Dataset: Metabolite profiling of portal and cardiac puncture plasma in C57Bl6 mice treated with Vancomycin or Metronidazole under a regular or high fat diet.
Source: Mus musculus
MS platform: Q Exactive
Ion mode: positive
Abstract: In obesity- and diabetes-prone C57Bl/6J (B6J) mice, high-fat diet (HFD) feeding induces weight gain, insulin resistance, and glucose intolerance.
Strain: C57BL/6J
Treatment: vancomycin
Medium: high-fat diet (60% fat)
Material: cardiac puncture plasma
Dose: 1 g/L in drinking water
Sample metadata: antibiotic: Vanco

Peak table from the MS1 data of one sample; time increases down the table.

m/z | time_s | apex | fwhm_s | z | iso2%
280.837 | 460 | 3.8e5 | 2 | - | -
342.858 | 460 | 3.5e5 | 2 | - | -
174.895 | 460 | 1.9e6 | 4 | - | -
576.338 | 460 | 8.0e5 | 3 | 1 | 10
588.338 | 460 | 4.6e5 | 3 | 1 | -
426.819 | 460 | 4.3e5 | 2 | - | -
453.734 | 460 | 3.1e5 | 3 | 2 | -
364.798 | 460 | 2.7e5 | 2 | - | -
277.103 | 460 | 1.9e5 | 5 | - | -
212.850 | 461 | 2.6e6 | 4 | - | -
192.909 | 461 | 4.1e5 | 5 | - | -
233.077 | 461 | 3.6e5 | 5 | 1 | -
510.780 | 461 | 3.5e5 | 3 | - | -
176.893 | 461 | 2.8e5 | 4 | - | -
594.740 | 461 | 2.0e5 | 4 | - | -
190.911 | 461 | 2.7e6 | 5 | - | -
296.811 | 461 | 5.6e5 | 4 | - | -
464.199 | 461 | 3.1e5 | 3 | 2 | -
612.711 | 461 | 2.7e5 | 3 | - | -
442.793 | 461 | 1.4e6 | 4 | 1 | 41
358.832 | 461 | 1.4e6 | 4 | 1 | 32
694.673 | 461 | 3.4e5 | 4 | - | -
464.733 | 461 | 1.9e5 | 3 | - | -
294.841 | 461 | 9.0e5 | 3 | - | -
626.687 | 461 | 8.5e5 | 3 | - | -
214.849 | 461 | 5.3e5 | 4 | - | -
712.645 | 461 | 3.6e5 | 2 | - | -
462.763 | 461 | 3.2e5 | 3 | - | -
778.634 | 461 | 2.4e5 | 2 | - | -
526.754 | 462 | 1.1e6 | 4 | 1 | 50
610.713 | 462 | 5.1e5 | 3 | - | -
380.771 | 462 | 4.6e5 | 3 | - | -
794.608 | 462 | 3.6e5 | 3 | - | -
696.672 | 462 | 2.2e5 | 2 | - | -
780.631 | 462 | 2.0e5 | 2 | - | -
166.950 | 462 | 1.9e5 | 4 | - | -
630.684 | 462 | 1.9e5 | 2 | - | -
374.806 | 462 | 2.6e6 | 3 | 1 | 33
252.044 | 462 | 1.1e6 | 4 | 1 | 10
628.686 | 462 | 6.3e5 | 2 | - | -
546.724 | 462 | 2.9e5 | 3 | - | -
796.605 | 462 | 2.6e5 | 2 | - | -
710.647 | 462 | 5.6e5 | 3 | - | -
126.920 | 462 | 5.0e5 | 4 | - | -
210.881 | 462 | 4.3e5 | 3 | - | -
254.159 | 462 | 1.8e5 | 4 | - | -
690.250 | 463 | 4.0e5 | 3 | - | -
79.989 | 463 | 3.9e5 | 5 | - | -
528.379 | 463 | 1.7e5 | 2 | - | -
730.243 | 463 | 2.4e6 | 3 | 1 | 23
642.251 | 463 | 1.5e6 | 3 | 1 | 14
560.290 | 463 | 6.3e5 | 1 | 1 | 50
726.211 | 463 | 5.7e5 | 3 | 1 | -
631.313 | 463 | 3.7e5 | 5 | - | -
71.808 | 463 | 2.2e5 | 3 | - | -
140.579 | 463 | 1.8e5 | 3 | - | -
506.359 | 463 | 1.7e5 | 1 | - | -
120.065 | 463 | 1.6e6 | 1 | - | -
86.096 | 463 | 1.5e6 | 2 | - | -
548.369 | 463 | 5.0e5 | 5 | 1 | -
586.324 | 463 | 3.0e5 | 4 | - | -
714.269 | 464 | 5.4e5 | 4 | 1 | 27
618.251 | 464 | 6.7e5 | 3 | 1 | 24
798.229 | 464 | 3.0e5 | 2 | - | -
750.210 | 464 | 3.1e5 | 2 | - | -
195.976 | 464 | 2.8e6 | 4 | 1 | -
630.309 | 464 | 1.2e6 | 5 | - | -
666.252 | 464 | 8.6e5 | 3 | 1 | -
279.936 | 464 | 3.9e5 | 3 | - | -
131.090 | 464 | 3.7e5 | 4 | - | -
363.897 | 464 | 2.7e5 | 3 | - | -
207.205 | 464 | 2.5e5 | 7 | - | -
702.211 | 464 | 2.0e5 | 2 | - | -
719.334 | 464 | 1.8e5 | 2 | - | -
130.122 | 465 | 3.2e5 | 5 | - | -
130.085 | 465 | 2.1e5 | 2 | - | -
347.923 | 465 | 2.0e5 | 3 | - | -
247.127 | 465 | 1.9e5 | 3 | - | -
584.307 | 465 | 7.9e5 | 3 | 1 | -
223.971 | 465 | 7.7e5 | 3 | - | -
261.926 | 465 | 3.9e5 | 3 | - | -
197.974 | 465 | 3.8e5 | 3 | - | -
330.109 | 465 | 2.8e5 | 4 | - | -
566.317 | 465 | 1.4e6 | 3 | - | -
650.278 | 465 | 3.9e5 | 3 | - | -
645.271 | 465 | 3.2e5 | 3 | - | -
245.952 | 465 | 2.5e5 | 3 | - | -
556.276 | 465 | 2.5e5 | 3 | - | -
102.054 | 466 | 1.1e6 | 3 | - | -
277.103 | 466 | 2.3e5 | 4 | - | -
179.981 | 466 | 2.0e5 | 3 | - | -
728.228 | 466 | 2.0e5 | 3 | - | -
104.070 | 466 | 8.1e5 | 3 | - | -
84.044 | 466 | 2.1e5 | 5 | - | -
712.254 | 466 | 1.7e5 | 3 | - | -
548.308 | 466 | 1.7e6 | 3 | 1 | 9
180.002 | 466 | 1.0e6 | 4 | - | -
644.269 | 466 | 8.6e5 | 3 | - | -
130.049 | 466 | 8.5e5 | 3 | - | -
628.294 | 466 | 5.9e5 | 3 | 1 | -
